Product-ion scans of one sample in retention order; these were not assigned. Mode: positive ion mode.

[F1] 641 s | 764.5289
764.529: 999; 745.182: 132; 744.848: 91; 226.953: 52; 745.518: 51; 745.848: 36; 216.924: 25; 158.965: 19
762.322: 18; 762.531: 16; 218.920: 14; 525.346: 13; 496.327: 11; 745.043: 10; 117.091: 10; 438.792: 10
753.325: 9; 438.285: 9; 362.929: 9; 753.911: 8; 380.246: 8; 467.309: 8; 354.899: 7; 737.505: 7
745.455: 7; 525.845: 7; 746.187: 7; 273.190: 6

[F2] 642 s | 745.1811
745.183: 999; 226.952: 50; 265.963: 42; 158.964: 21; 741.668: 12; 496.333: 11; 90.975: 11; 737.514: 9
525.849: 8; 129.986: 8; 467.317: 8; 447.297: 8; 409.271: 7; 197.977: 7; 741.994: 7; 200.949: 6
505.334: 6; 389.255: 6; 270.978: 6; 157.102: 6; 743.580: 6

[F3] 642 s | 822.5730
822.573: 999; 226.953: 39; 802.894: 30; 820.550: 23; 764.864: 19; 685.516: 18; 438.288: 16; 764.529: 16
820.969: 15; 409.266: 15; 467.315: 14; 803.237: 14; 764.191: 13; 820.748: 13; 803.893: 12; 554.370: 12
795.541: 12; 99.081: 11; 496.327: 11; 525.352: 11; 803.556: 11; 820.351: 10; 525.857: 10; 583.400: 10
380.752: 9; 157.105: 9; 496.834: 9; 438.802: 9; 467.812: 8; 819.548: 8; 819.635: 8; 819.061: 8
820.684: 8; 215.145: 7; 819.300: 7; 216.925: 7

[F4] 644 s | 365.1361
90.977: 999; 365.136: 893; 158.964: 584; 226.954: 244; 243.102: 42

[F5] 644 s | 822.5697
822.572: 999; 226.952: 26; 764.528: 23; 820.950: 16; 820.557: 15; 802.889: 14; 496.833: 13; 820.755: 13
438.291: 12; 803.221: 11; 525.355: 11; 803.547: 10; 685.517: 10; 158.966: 10; 819.070: 10; 764.199: 9
554.368: 9; 765.188: 9; 218.919: 8; 803.898: 8; 809.150: 8; 216.923: 7; 819.318: 7; 389.255: 7
820.378: 7; 468.319: 7; 583.909: 7; 795.543: 7; 641.942: 7; 670.463: 6; 265.965: 6; 737.497: 6
811.953: 6

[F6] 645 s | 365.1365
90.977: 999; 365.136: 973; 158.965: 725; 226.952: 170; 243.099: 58; 349.203: 34

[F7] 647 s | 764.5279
764.529: 999; 226.951: 48; 745.184: 23; 744.848: 19; 216.924: 19; 745.510: 14; 467.310: 13; 496.328: 11
438.292: 10; 218.921: 10; 525.346: 10; 158.965: 10; 409.267: 8; 467.810: 8; 496.834: 8; 745.836: 8
352.898: 7; 380.245: 7; 583.387: 7; 554.370: 6; 563.379: 6; 762.330: 6; 447.293: 6; 621.416: 5
525.853: 5; 612.422: 5; 679.474: 5

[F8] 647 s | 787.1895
764.528: 999; 764.195: 923; 764.863: 843; 765.197: 394; 226.951: 256; 765.533: 206; 774.125: 48; 783.543: 48
764.437: 44; 765.862: 42; 764.785: 38; 745.187: 38; 486.265: 37; 764.064: 36; 785.531: 36; 430.920: 34
158.964: 33; 764.641: 32; 243.937: 29; 744.855: 29; 216.921: 29; 242.923: 29; 745.509: 28; 765.063: 27
773.921: 25; 764.704: 24; 763.870: 23; 773.732: 23; 784.306: 22; 624.823: 22; 420.857: 21; 783.334: 21
379.912: 21; 362.927: 20; 784.553: 20

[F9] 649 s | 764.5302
764.529: 999; 226.953: 29; 745.180: 20; 438.285: 13; 744.852: 10; 745.521: 10; 467.307: 9; 409.267: 8
496.330: 8; 158.964: 6; 745.847: 6; 447.289: 6; 737.499: 6; 352.894: 5; 496.837: 5; 525.353: 5
117.093: 5

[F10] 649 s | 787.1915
764.530: 999; 764.194: 777; 764.863: 673; 765.199: 318; 765.533: 201; 226.951: 142; 765.864: 81; 783.542: 43
783.882: 35; 745.181: 34; 764.079: 33; 216.925: 30; 765.122: 29; 764.798: 26; 243.940: 24; 90.977: 24
764.734: 23; 486.265: 22; 158.963: 21; 766.209: 21

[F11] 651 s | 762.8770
226.950: 999; 216.922: 328; 352.897: 276; 744.853: 250; 525.352: 244; 745.189: 224; 467.312: 174; 420.887: 165
409.269: 160; 467.812: 150; 496.329: 150; 409.771: 146; 438.289: 142; 389.255: 139; 438.790: 136; 158.967: 132
380.250: 125; 362.928: 123; 693.618: 114; 496.831: 113; 621.417: 105; 218.920: 102; 447.295: 102; 351.227: 98

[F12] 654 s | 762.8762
226.952: 999; 216.924: 490; 438.291: 275; 447.289: 250; 352.896: 246; 158.963: 240; 420.886: 239; 380.247: 230
467.309: 215; 409.269: 212; 496.332: 203; 218.921: 201; 554.375: 196; 679.455: 184; 525.349: 173; 759.193: 164
737.511: 160; 583.395: 159; 745.189: 151; 496.837: 128; 760.618: 121

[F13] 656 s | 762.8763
226.952: 999; 216.924: 509; 352.899: 259; 409.269: 229; 438.291: 206; 467.310: 201; 525.346: 191; 496.330: 182
158.963: 173; 554.368: 163; 351.225: 152; 748.676: 142; 737.502: 137; 117.091: 135; 621.420: 135; 362.926: 132
420.882: 130; 265.961: 122; 759.530: 122; 756.488: 120; 186.122: 114; 759.210: 114; 748.830: 112; 438.786: 111
496.826: 111

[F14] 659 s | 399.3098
399.309: 999; 129.988: 201; 90.977: 62; 107.966: 40; 397.326: 29

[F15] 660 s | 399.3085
399.307: 999; 129.989: 119; 90.977: 43; 197.974: 34; 397.297: 27; 397.336: 26

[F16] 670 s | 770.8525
226.951: 999; 362.926: 257; 158.964: 183; 430.915: 126; 294.938: 75; 90.976: 34; 227.954: 33; 265.962: 31
756.181: 26; 753.917: 26; 498.906: 25; 745.180: 25; 753.298: 22; 769.249: 21; 488.277: 21; 87.045: 20

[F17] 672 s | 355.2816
355.282: 999; 90.978: 132; 158.964: 80; 226.951: 42

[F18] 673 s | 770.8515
226.951: 999; 158.963: 211; 362.925: 194; 430.913: 109; 294.940: 88; 90.978: 59; 265.959: 35; 770.848: 31
756.329: 29; 756.507: 23; 753.528: 22; 753.713: 22; 129.989: 22; 768.865: 22; 756.113: 22; 763.863: 21
498.898: 21

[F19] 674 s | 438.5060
438.504: 999; 436.395: 51

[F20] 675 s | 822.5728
822.570: 999; 226.951: 44; 764.533: 28; 764.201: 25; 820.957: 22; 158.964: 18; 820.550: 17; 820.749: 16
764.862: 16; 265.963: 12; 525.349: 12; 216.924: 10; 820.342: 9; 409.267: 9; 496.328: 9; 438.287: 8
819.040: 8; 90.977: 8; 554.364: 7; 791.540: 6; 362.932: 6; 820.902: 6; 765.198: 6; 583.396: 6
819.536: 6; 447.296: 6; 555.367: 6; 819.601: 6

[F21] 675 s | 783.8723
783.877: 999; 764.529: 786; 764.192: 776; 764.864: 541; 765.197: 203; 226.951: 178; 765.530: 89; 782.308: 82
782.035: 69; 158.965: 42; 243.942: 42; 765.865: 32; 753.307: 31; 773.727: 31; 774.127: 30; 304.972: 30
764.424: 25; 773.922: 24; 379.915: 23; 781.532: 21; 771.332: 20; 763.836: 20; 770.683: 19; 771.530: 18
759.519: 18; 770.497: 18

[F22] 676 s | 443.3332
443.333: 999; 440.511: 100; 129.986: 69; 158.959: 64; 226.951: 60; 90.978: 57; 441.318: 52

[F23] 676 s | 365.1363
90.977: 999; 365.136: 670; 158.965: 571; 226.952: 280; 243.099: 32; 184.892: 26

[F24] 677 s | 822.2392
822.234: 999; 226.951: 73; 764.536: 61; 820.561: 34; 265.966: 26; 764.195: 26; 765.198: 20; 820.352: 20
158.964: 19; 818.813: 17; 438.288: 16; 362.924: 14; 216.923: 14; 157.122: 13; 496.328: 13; 764.854: 11
819.072: 10; 809.341: 10; 819.570: 10; 525.340: 10; 791.164: 10; 351.223: 9; 818.202: 9; 107.967: 9
467.312: 9; 819.661: 8; 242.924: 8

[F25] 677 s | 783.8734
783.877: 999; 764.529: 491; 764.195: 427; 764.864: 259; 226.951: 127; 765.200: 104; 782.295: 77; 765.531: 54
158.962: 40; 265.961: 35; 773.718: 29; 782.047: 25; 243.942: 19; 765.866: 19; 773.931: 18; 764.434: 15
774.122: 15; 770.690: 15; 764.710: 14; 438.788: 14; 379.918: 14; 612.914: 12; 129.985: 12; 294.937: 12
215.148: 11; 766.522: 11; 362.923: 11; 447.906: 11; 764.043: 11

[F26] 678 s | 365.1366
365.136: 999; 90.977: 920; 158.964: 488; 226.953: 206; 243.103: 37; 161.019: 36

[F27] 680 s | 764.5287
764.529: 999; 226.952: 73; 158.965: 21; 216.921: 20; 762.522: 13; 753.715: 13; 762.715: 11; 294.940: 10
525.351: 10; 762.318: 10; 352.895: 9; 554.373: 9; 756.002: 8; 496.826: 8; 438.279: 8; 496.330: 7
101.071: 7; 90.972: 7; 227.955: 6; 525.858: 6; 467.809: 6; 761.925: 6; 761.762: 6; 762.930: 6
763.013: 6; 467.299: 6; 354.895: 6; 753.303: 5

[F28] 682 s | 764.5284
764.527: 999; 226.952: 91; 158.965: 28; 216.922: 25; 762.313: 22; 352.898: 15; 762.732: 14; 554.373: 14
354.896: 14; 362.928: 13; 762.520: 13; 753.512: 13; 218.925: 13; 756.171: 12; 762.109: 11; 101.071: 10
420.884: 10; 90.977: 10; 467.808: 10; 389.252: 9; 753.705: 8; 739.171: 8; 496.337: 7; 761.895: 7
186.121: 7; 227.958: 7; 755.995: 7

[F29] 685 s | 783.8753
783.877: 999; 764.530: 71; 764.193: 68; 226.951: 55; 764.868: 42; 765.196: 30; 265.963: 20; 782.292: 19
782.045: 16; 467.307: 14; 158.965: 13; 773.719: 11; 525.350: 11; 765.539: 9; 243.939: 8; 379.916: 8
362.927: 8; 771.364: 8; 770.662: 7; 90.977: 7; 438.294: 7; 753.338: 7; 771.003: 7; 409.263: 6
780.526: 6; 773.930: 6; 781.626: 6

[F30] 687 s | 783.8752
783.877: 999; 764.198: 55; 226.952: 48; 764.532: 35; 764.858: 29; 782.297: 21; 782.042: 19; 765.194: 17
158.964: 11; 525.347: 9; 243.942: 9; 265.965: 9; 438.291: 8; 242.928: 7; 362.923: 7; 765.532: 7
496.830: 7; 782.226: 7; 773.731: 6; 438.795: 6; 467.309: 6; 780.513: 6; 430.917: 6; 379.910: 6
409.267: 6; 554.369: 6; 496.328: 6; 447.303: 5; 781.861: 5; 641.427: 5

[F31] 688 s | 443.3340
443.334: 999; 389.167: 76; 226.952: 68; 90.979: 67; 129.988: 64; 107.969: 59; 315.092: 54; 337.103: 48
441.318: 48; 179.069: 43

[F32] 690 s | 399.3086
399.308: 999; 129.987: 187; 90.978: 61; 197.973: 56; 158.965: 49; 379.320: 39; 397.323: 35; 311.297: 32

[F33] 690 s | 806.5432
783.877: 999; 783.543: 776; 784.212: 747; 226.951: 322; 784.546: 320; 784.879: 210; 265.962: 208; 158.964: 77
362.931: 62; 785.215: 46; 803.547: 45; 430.908: 37; 90.977: 33; 783.998: 32; 803.349: 32; 783.724: 31
791.744: 28; 791.529: 28; 803.219: 27; 803.137: 25; 791.932: 24; 197.977: 24; 784.063: 23; 401.940: 23
764.192: 22; 764.549: 22; 783.789: 22; 791.369: 22; 785.535: 21; 791.136: 20

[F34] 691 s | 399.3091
399.309: 999; 129.989: 189; 90.975: 49; 397.299: 31; 379.319: 30; 85.995: 29; 197.976: 29

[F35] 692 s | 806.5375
783.875: 999; 783.539: 843; 784.210: 683; 784.550: 393; 226.952: 299; 784.876: 180; 265.961: 157; 158.964: 72
362.928: 50; 401.941: 48; 90.977: 46; 803.549: 44; 782.937: 36; 430.916: 33; 785.545: 31; 294.940: 31
764.863: 29; 785.223: 29; 783.720: 28; 803.223: 28; 783.145: 26; 129.988: 26; 791.537: 25; 469.921: 24
783.350: 23; 803.149: 23; 782.531: 23; 782.873: 22; 788.182: 21

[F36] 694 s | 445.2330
443.333: 999; 445.229: 175; 107.967: 115; 158.963: 88; 389.169: 80; 333.109: 72; 90.976: 68; 243.941: 46
315.098: 40; 175.956: 38; 176.063: 38

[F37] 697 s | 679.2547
365.136: 999; 337.104: 554; 366.138: 203; 226.953: 159; 338.106: 94; 158.963: 80; 677.608: 49; 270.980: 37
135.004: 31; 367.146: 29; 90.978: 28; 677.562: 26; 677.438: 25; 265.965: 25; 677.487: 23

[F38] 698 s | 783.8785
783.876: 999; 226.952: 24; 782.307: 8; 764.531: 7; 265.964: 6; 496.329: 6; 409.268: 6; 525.354: 6
438.281: 6; 782.052: 5

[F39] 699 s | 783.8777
783.876: 999; 226.952: 19; 782.332: 7; 438.285: 7; 158.963: 7; 525.349: 6; 409.267: 6; 773.926: 5

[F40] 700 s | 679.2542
365.136: 999; 337.104: 500; 366.136: 182; 226.951: 123; 338.106: 109; 158.965: 89; 216.921: 37; 265.963: 37
135.005: 36; 677.576: 35; 677.489: 33; 90.976: 33; 367.142: 26

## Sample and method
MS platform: impact
Study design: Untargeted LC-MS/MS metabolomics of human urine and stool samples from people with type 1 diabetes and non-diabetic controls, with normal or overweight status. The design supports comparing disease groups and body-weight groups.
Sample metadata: run type: blank; method: C18 RP-UHPLC, positive mode, Bruker Maxis Impact
Data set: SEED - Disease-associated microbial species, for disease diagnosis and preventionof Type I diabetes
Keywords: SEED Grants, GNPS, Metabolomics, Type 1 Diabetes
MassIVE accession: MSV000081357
